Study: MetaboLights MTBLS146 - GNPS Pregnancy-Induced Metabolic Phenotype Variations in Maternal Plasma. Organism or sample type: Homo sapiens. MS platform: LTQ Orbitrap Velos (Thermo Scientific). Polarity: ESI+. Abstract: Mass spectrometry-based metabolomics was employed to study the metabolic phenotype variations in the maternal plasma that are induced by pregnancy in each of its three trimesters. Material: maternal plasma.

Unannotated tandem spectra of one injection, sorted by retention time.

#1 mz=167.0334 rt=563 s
strong (>30%): 127.0236 139.0435
medium (5-30%): 120.0853 135.0184 137.0449 149.0608
weak (<5%): 79.0776 81.0883 95.0669 105.0465 107.1231 125.0347

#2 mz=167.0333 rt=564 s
strong (>30%): 127.0549 139.0722 149.0493
medium (5-30%): 105.0755 120.1313 121.1032 125.1283 134.9938 137.0746
weak (<5%): 81.0585 95.0911

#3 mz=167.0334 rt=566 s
strong (>30%): 126.9821 134.9741 139.0167 149.0412
medium (5-30%): 81.0379 105.0809 107.0844 120.0733 121.0863 123.0501 125.1184 137.1143
weak (<5%): 79.0787 93.1031

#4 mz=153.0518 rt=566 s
strong (>30%): 121.0449 125.0784 135.0868
medium (5-30%): 93.0214 95.0936 109.1489 111.0763 139.0110
weak (<5%): 81.0713 97.0530 110.1400 124.1431 136.0738

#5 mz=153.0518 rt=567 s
strong (>30%): 121.0431 125.0646 135.0737
medium (5-30%): 93.1164 109.1037 110.0687 111.1334 136.1502 139.1727
weak (<5%): 97.0962

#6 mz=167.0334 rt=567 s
strong (>30%): 121.1202 127.0468 135.0089 139.0737 149.0813
medium (5-30%): 105.0700 109.1288 120.1245 123.0955 125.0903 131.1121 137.0166 148.1398
weak (<5%): 150.0430

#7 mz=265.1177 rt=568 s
strong (>30%): 247.2724
medium (5-30%): 136.1574 147.1335 219.1907
weak (<5%): 220.1992 223.1035 237.1246

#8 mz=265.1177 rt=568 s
strong (>30%): 247.2825
medium (5-30%): 147.1384 219.1342
weak (<5%): 220.1667 223.1021 237.0686

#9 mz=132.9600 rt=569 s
strong (>30%): 88.9939 101.0517
medium (5-30%): 87.0590 88.0970 105.1036
weak (<5%): 90.0813

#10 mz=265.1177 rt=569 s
strong (>30%): 247.2596
medium (5-30%): 136.0996 147.1205 219.1690
weak (<5%): 220.1610 221.1239 223.1152 237.1113

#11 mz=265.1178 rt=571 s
strong (>30%): 130.1301 247.2362
medium (5-30%): 147.1495 219.1921
weak (<5%): 136.1502 223.0755 237.0832

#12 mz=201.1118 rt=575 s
strong (>30%): 129.0598 183.0972
medium (5-30%): 111.0935 147.0256 169.0521
weak (<5%): 155.0413 157.0734 165.1049 171.0298 173.0666

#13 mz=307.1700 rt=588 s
strong (>30%): 275.1206 289.1844
medium (5-30%): 163.1800 237.1646 247.2456 248.1394 257.2242 261.1406 263.0800 271.3228 279.2033 288.2425
weak (<5%): 277.0402 293.1355

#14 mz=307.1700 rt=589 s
strong (>30%): 275.1539 289.2759
medium (5-30%): 151.1550 247.2566 248.1204 251.2234 257.2971 261.1708 263.1243 279.2677 288.3197
weak (<5%): 163.1161 195.0497 199.1422

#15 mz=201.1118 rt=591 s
strong (>30%): 129.0700 183.1032
medium (5-30%): 111.1087 147.1875 169.0338 173.1045
weak (<5%): 153.0638 155.1425 157.1131 159.0842 165.1977 171.0168 185.0698

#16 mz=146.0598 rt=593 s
strong (>30%): 128.0886
medium (5-30%): 104.9957 114.1031 114.9807 117.0097 118.0864 129.0315
weak (<5%): 103.0175 116.0283 119.1584

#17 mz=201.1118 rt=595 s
strong (>30%): 129.0840 183.1091
medium (5-30%): 111.0958 147.1138 169.0549 173.0779
weak (<5%): 101.0877 145.1098 155.0970 157.0207 159.1508 165.1050 171.0412

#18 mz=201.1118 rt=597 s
strong (>30%): 129.0648 183.1229
medium (5-30%): 111.1094 147.1073 169.0603 173.1156
weak (<5%): 101.1167 155.0684 157.0100 159.1058 165.0989 171.0359

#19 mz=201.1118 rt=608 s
strong (>30%): 111.0851 129.0682 183.1034
medium (5-30%): 101.0793 147.0694 168.9953 173.0431
weak (<5%): 145.0646 153.0869 155.0361 157.0965 159.0693 165.0861 171.0014

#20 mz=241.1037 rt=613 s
strong (>30%): 209.0941 213.0901 223.1382
medium (5-30%): 131.1703 155.1210 181.1471 195.0589 197.0256 205.2204 207.9772 211.0294 222.2301 226.1665 227.2331

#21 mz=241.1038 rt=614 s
strong (>30%): 180.0620 181.0793 194.0602 195.0536 209.1027 213.1484 222.1117 223.1234
medium (5-30%): 131.1478 179.0165 197.0392 199.1455 208.1871 226.1606

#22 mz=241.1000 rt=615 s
strong (>30%): 179.0688 180.0907 181.0621 194.0582 222.0881 223.0954
medium (5-30%): 193.0731 195.0878 197.0243 209.0876 213.0541 221.1618
weak (<5%): 131.1466 185.1783

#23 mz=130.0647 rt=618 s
strong (>30%): 74.0432 86.9608 113.1520
medium (5-30%): 85.0494 85.9618 99.1344 100.0562 101.1143
weak (<5%): 57.0579 82.9950 97.0217 109.0652

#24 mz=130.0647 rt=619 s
strong (>30%): 84.1177 87.0333
medium (5-30%): 85.0835 86.0211 98.1319 99.1231 101.0651
weak (<5%): 100.0935

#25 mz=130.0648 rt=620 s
strong (>30%): 84.0924 87.0500
medium (5-30%): 86.0721 101.1176 103.1363 112.0789
weak (<5%): 55.9332 99.0564

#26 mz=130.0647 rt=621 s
strong (>30%): 84.1163 87.0724
medium (5-30%): 86.0770 88.1224 99.1026 102.1094 112.1258

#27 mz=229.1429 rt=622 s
strong (>30%): 129.1013 147.0304 211.1282
medium (5-30%): 111.1088 187.1394 193.1755 196.9863
weak (<5%): 101.1394 141.1314 173.1544 183.1067 185.1186 201.1173 212.2254

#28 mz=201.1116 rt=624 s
strong (>30%): 129.0500 183.0981
medium (5-30%): 111.0926 147.0215 169.0567 173.1512
weak (<5%): 145.1150 153.1011 155.2009 157.0219 159.1469 165.0848

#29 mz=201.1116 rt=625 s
strong (>30%): 129.0819 183.1047
medium (5-30%): 111.1036 147.0943 173.1722
weak (<5%): 145.1665 155.2032 157.0354 159.1919 165.1781 169.0636 184.1267

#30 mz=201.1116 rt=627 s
strong (>30%): 129.0504 183.0681
medium (5-30%): 111.0679 147.0522 173.1759
weak (<5%): 145.0886 155.0991 159.1933 165.1112 169.0855

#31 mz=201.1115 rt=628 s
strong (>30%): 129.0994 183.1049
medium (5-30%): 111.0769 147.0814 173.1033
weak (<5%): 101.1051 145.1894 155.1310 159.1618 169.0543

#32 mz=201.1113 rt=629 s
strong (>30%): 129.0736 183.0728
medium (5-30%): 111.0634 147.0656 159.1158 169.0435 173.0959
weak (<5%): 101.0775 145.1172 165.0468

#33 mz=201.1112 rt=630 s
strong (>30%): 129.0523 183.0999
medium (5-30%): 111.0775 147.0757 173.0856
weak (<5%): 101.1066 152.9698 155.1123 157.1532 159.1006 169.0523 174.1327 186.0949

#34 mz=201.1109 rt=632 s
strong (>30%): 129.0525 183.0678
medium (5-30%): 111.0578 147.1459 169.1366 173.1059
weak (<5%): 101.0235 145.1666 155.1526 159.1386 165.1718 171.1028 174.0779 186.1119

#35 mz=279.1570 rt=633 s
strong (>30%): 149.0985 205.0660 261.2266
medium (5-30%): 201.0748 223.2039 233.1647 237.1649 243.2531 247.2265 251.2057
weak (<5%): 219.1927 234.2316 235.1460 262.1774

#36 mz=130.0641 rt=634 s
strong (>30%): 84.1030 87.0141
medium (5-30%): 85.0981 86.0478 102.0785 112.1459
weak (<5%): 75.0580 89.0336 101.1250

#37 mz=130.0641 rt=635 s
strong (>30%): 84.0953 86.1078 87.0526 102.1400 112.1255
medium (5-30%): 70.0262 99.9225 101.0663
weak (<5%): 71.0821 72.0950 102.9532 121.1099

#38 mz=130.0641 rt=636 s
strong (>30%): 86.1141 87.0595 88.1068 98.1320
medium (5-30%): 99.0350 100.8929 104.9692

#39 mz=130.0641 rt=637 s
strong (>30%): 84.1140
medium (5-30%): 74.0933 88.0378 91.0498 99.1361 103.1392
weak (<5%): 70.0890 98.0995

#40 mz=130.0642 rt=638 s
strong (>30%): 84.0832 87.0408
medium (5-30%): 70.0625 86.0550 98.0475 101.0539 103.0911 112.1212 113.1388
weak (<5%): 85.0239 96.9136 110.1043 114.1135

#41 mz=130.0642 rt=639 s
strong (>30%): 85.9754 87.0520 88.1133 98.1336 102.1103
medium (5-30%): 90.9999 94.1117 99.1009 123.1151
weak (<5%): 69.0233

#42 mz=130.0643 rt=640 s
strong (>30%): 87.0458 112.1285
medium (5-30%): 85.1095 86.0704 91.1249 101.0811 110.1462 115.0860
weak (<5%): 71.0935 100.1246

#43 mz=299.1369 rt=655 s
strong (>30%): 271.2065
medium (5-30%): 212.1331 226.2165 238.1664 239.1706 240.1960 254.1655 255.2048 256.1710 257.1597 272.1804 281.2600 282.1690 284.1615

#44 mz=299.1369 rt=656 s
strong (>30%): 271.2284
medium (5-30%): 198.1056 226.1765 238.1630 239.1649 240.1950 254.1986 255.2027 256.2013 257.2002 272.2342 281.2365 282.2081 284.1997

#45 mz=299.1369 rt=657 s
strong (>30%): 271.2150
medium (5-30%): 212.1410 225.1433 226.1580 239.1604 240.1670 254.1695 255.2014 256.1897 257.2165 272.2072 281.2361 282.1935 284.1953

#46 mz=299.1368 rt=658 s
strong (>30%): 271.2194 284.1857
medium (5-30%): 212.1342 225.1270 226.1262 239.1835 240.1737 254.1895 255.2128 256.1887 257.1956 272.1846 281.2283 282.1797

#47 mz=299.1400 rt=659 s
strong (>30%): 240.2164 255.2650 271.2278
medium (5-30%): 212.1506 225.1688 226.1657 227.1685 239.2057 254.2206 257.2209 272.2326 281.2599 282.2328 284.1998

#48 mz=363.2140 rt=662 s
strong (>30%): 267.2875 309.2674 327.3351 345.3290
medium (5-30%): 121.1317 241.2777 249.2578 251.2692 269.3112 279.2693 281.2828 291.3044 297.3130 315.3308

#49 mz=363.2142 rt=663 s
strong (>30%): 267.3008 309.3009 327.3318 345.3215
medium (5-30%): 121.1384 223.2114 249.2543 251.2483 269.2820 279.2890 281.2798 291.2797 297.2992 315.3164

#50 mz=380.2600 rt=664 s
strong (>30%): 167.0529 210.0811 279.2643 280.2155
medium (5-30%): 121.0480 139.0358 209.1368
weak (<5%): 181.0918 183.0055 297.2199 336.3070 352.3034 362.2928 363.2815

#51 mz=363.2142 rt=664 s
strong (>30%): 309.3009 327.2960 345.2988
medium (5-30%): 121.1113 249.2328 251.2394 267.2489 269.2679 279.2889 281.2786 285.2905 291.2890 297.2720 315.3037

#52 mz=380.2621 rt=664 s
strong (>30%): 167.0488 210.0972 279.2665 280.2552
medium (5-30%): 121.0682 139.0548 181.0805 209.1559
weak (<5%): 153.0526 183.0386 297.2178 336.3168 362.3221

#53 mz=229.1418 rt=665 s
strong (>30%): 129.1004 147.1134 211.1640
medium (5-30%): 111.0828 187.1625 193.1744 197.1377 201.1626 212.1895
weak (<5%): 141.1263 144.1195 173.1476 183.0776 214.2230

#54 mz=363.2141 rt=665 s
strong (>30%): 309.2953 327.2946 345.2816
medium (5-30%): 121.1182 241.2361 251.2308 267.2550 269.2674 279.3119 281.2854 291.2760 297.2750 299.3099 315.2944

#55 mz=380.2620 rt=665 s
strong (>30%): 210.0723 280.2189
medium (5-30%): 139.0269 167.0586 181.0638 209.1005 279.2302
weak (<5%): 121.0274 135.0474 153.0399 336.2946

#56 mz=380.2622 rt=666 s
strong (>30%): 210.0917
medium (5-30%): 139.0461 167.0463 181.0878 209.1352 279.2173 280.2448
weak (<5%): 121.0682 153.0576 336.3435

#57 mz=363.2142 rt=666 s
strong (>30%): 309.3066 327.3444 345.3047
medium (5-30%): 121.0992 241.2269 249.2923 251.2802 267.2751 269.2994 279.2624 281.2655 291.3082 297.3108 315.3188

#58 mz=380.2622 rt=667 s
strong (>30%): 210.0702
medium (5-30%): 167.0504 181.0752 209.1112 279.2296 280.2314
weak (<5%): 135.0398 139.0182 153.0303 336.3141

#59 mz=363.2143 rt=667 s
strong (>30%): 309.3224 327.3443 345.3513
medium (5-30%): 121.1119 241.2566 249.3023 251.2752 267.2780 269.3161 279.2939 281.3124 291.3144 297.3261 315.3656

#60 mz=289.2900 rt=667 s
strong (>30%): 106.1428
medium (5-30%): 88.1287 107.1219 270.3779 271.3604
weak (<5%): 89.1500 102.1378
